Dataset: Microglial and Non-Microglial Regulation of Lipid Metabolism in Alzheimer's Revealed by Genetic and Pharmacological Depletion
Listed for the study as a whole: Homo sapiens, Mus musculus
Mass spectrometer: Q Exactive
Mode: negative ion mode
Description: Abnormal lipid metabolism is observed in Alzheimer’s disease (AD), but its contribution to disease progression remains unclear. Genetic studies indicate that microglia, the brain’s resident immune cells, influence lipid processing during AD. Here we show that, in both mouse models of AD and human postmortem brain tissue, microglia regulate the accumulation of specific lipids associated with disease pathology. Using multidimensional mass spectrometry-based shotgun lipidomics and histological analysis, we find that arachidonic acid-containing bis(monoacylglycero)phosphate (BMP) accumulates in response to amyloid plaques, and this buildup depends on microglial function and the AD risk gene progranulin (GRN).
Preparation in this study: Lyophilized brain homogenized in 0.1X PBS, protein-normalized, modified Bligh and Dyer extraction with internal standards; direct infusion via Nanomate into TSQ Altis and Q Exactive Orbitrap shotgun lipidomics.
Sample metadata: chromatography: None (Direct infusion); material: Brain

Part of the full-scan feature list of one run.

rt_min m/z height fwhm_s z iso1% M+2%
2.76 820.929 5.0e4 3 - - -
2.76 886.840 4.8e4 3 - - -
2.76 511.370 2.1e4 3 - - -
2.76 583.287 9.7e3 34 - - -
2.76 505.218 8.6e3 20 - - -
2.76 533.213 7.5e3 2 - - -
2.79 522.962 4.2e3 6 - - -
2.80 736.390 8.2e4 2 1 37 30
2.80 828.510 8.2e4 2 1 56 -
2.80 970.917 8.1e4 5 - - -
2.80 798.480 7.9e4 2 - - -
2.80 870.925 7.8e4 4 - - -
2.80 846.554 7.7e4 2 - - -
2.80 681.471 7.3e4 2 1 46 -
2.80 804.934 7.2e4 3 - - -
2.80 832.604 6.9e4 2 1 52 -
2.80 631.504 6.8e4 2 1 42 37
2.80 581.431 6.8e4 2 1 30 29
2.80 782.486 6.8e4 2 - - -
2.80 738.504 6.8e4 2 1 51 28
2.80 777.561 6.4e4 2 - - -
2.80 934.938 6.4e4 3 - - -
2.80 657.520 6.3e4 2 1 38 -
2.80 784.501 6.1e4 2 1 33 -
2.80 760.510 6.0e4 2 1 46 -
2.80 880.532 6.0e4 2 1 53 75
2.80 588.953 5.9e4 3 - - -
2.80 869.562 5.8e4 5 1 55 32
2.80 942.921 5.7e4 4 - - -
2.80 544.314 5.7e4 2 - - -
2.80 629.488 5.7e4 2 1 38 34
2.80 808.500 5.6e4 2 - - -
2.80 780.527 5.6e4 2 1 61 37
2.80 793.595 5.2e4 3 - - -
2.80 968.940 5.1e4 3 - - -
2.80 530.299 5.0e4 3 - - -
2.80 763.549 5.0e4 3 1 54 -
2.80 679.503 5.0e4 2 1 40 -
2.80 754.572 5.0e4 2 1 49 -
2.80 904.927 4.9e4 3 - - -
2.80 756.588 4.8e4 3 1 50 -
2.80 837.637 4.8e4 3 - - -
2.80 809.502 4.8e4 2 - - -
2.80 992.919 4.6e4 4 - - -
2.80 920.609 4.5e4 2 1 49 66
2.80 926.929 4.2e4 3 - - -
2.80 860.589 4.2e4 2 1 57 -
2.80 823.523 4.2e4 2 - - -
2.80 795.567 4.1e4 3 - - -
2.80 902.598 3.9e4 2 - - -
2.80 909.545 3.8e4 2 - - -
2.80 892.576 3.7e4 2 1 80 84
2.80 569.439 3.7e4 2 - - -
2.80 910.460 3.6e4 3 - - -
2.80 800.495 3.6e4 2 1 52 -
2.80 804.468 3.6e4 2 1 66 -
2.80 832.499 3.5e4 4 1 54 -
2.80 943.503 3.5e4 3 - - -
2.80 912.456 3.4e4 3 - - -
2.80 814.549 3.4e4 2 - - -
2.80 528.306 3.4e4 3 - - -
2.80 830.543 3.3e4 2 1 56 -
2.80 876.619 3.2e4 3 1 64 -
2.80 737.486 3.2e4 3 - - -
2.80 603.473 3.2e4 3 - - -
2.80 881.514 3.2e4 2 - - -
2.80 630.537 3.1e4 2 - - -
2.80 858.619 3.1e4 2 - - -
2.80 851.633 3.1e4 2 - - -
2.80 846.499 3.1e4 3 - - -
2.80 627.376 3.0e4 2 - - -
2.80 806.566 2.9e4 2 1 60 -
2.80 793.531 2.9e4 2 - - -
2.80 976.924 2.9e4 5 - - -
2.80 780.552 2.8e4 3 - - -
2.80 820.463 2.7e4 3 - - -
2.80 884.444 2.7e4 3 - - -
2.80 867.546 2.6e4 2 - - -
2.80 864.565 2.6e4 2 - - -
2.80 782.564 2.5e4 3 - - -
2.80 737.505 2.5e4 3 - - -
2.80 848.590 2.5e4 3 - - -
2.80 836.470 2.4e4 3 - - -
2.80 878.493 2.4e4 3 - - -
2.80 876.525 2.3e4 4 - - -
2.80 880.608 2.3e4 4 - - -
2.80 850.605 2.3e4 3 - - -
2.80 892.614 2.2e4 3 - - -
2.80 874.485 2.2e4 5 - - -
2.80 902.517 2.2e4 3 - - -
2.80 850.566 2.2e4 3 - - -
2.80 737.532 2.2e4 4 - - -
2.80 721.500 2.2e4 2 - - -
2.80 918.593 2.2e4 3 - - -
2.80 833.643 2.1e4 2 - - -
2.80 817.612 2.1e4 3 - - -
2.80 784.483 2.1e4 3 - - -
2.80 759.489 2.1e4 3 - - -
2.80 842.586 2.1e4 2 - - -
2.80 709.454 2.1e4 3 - - -
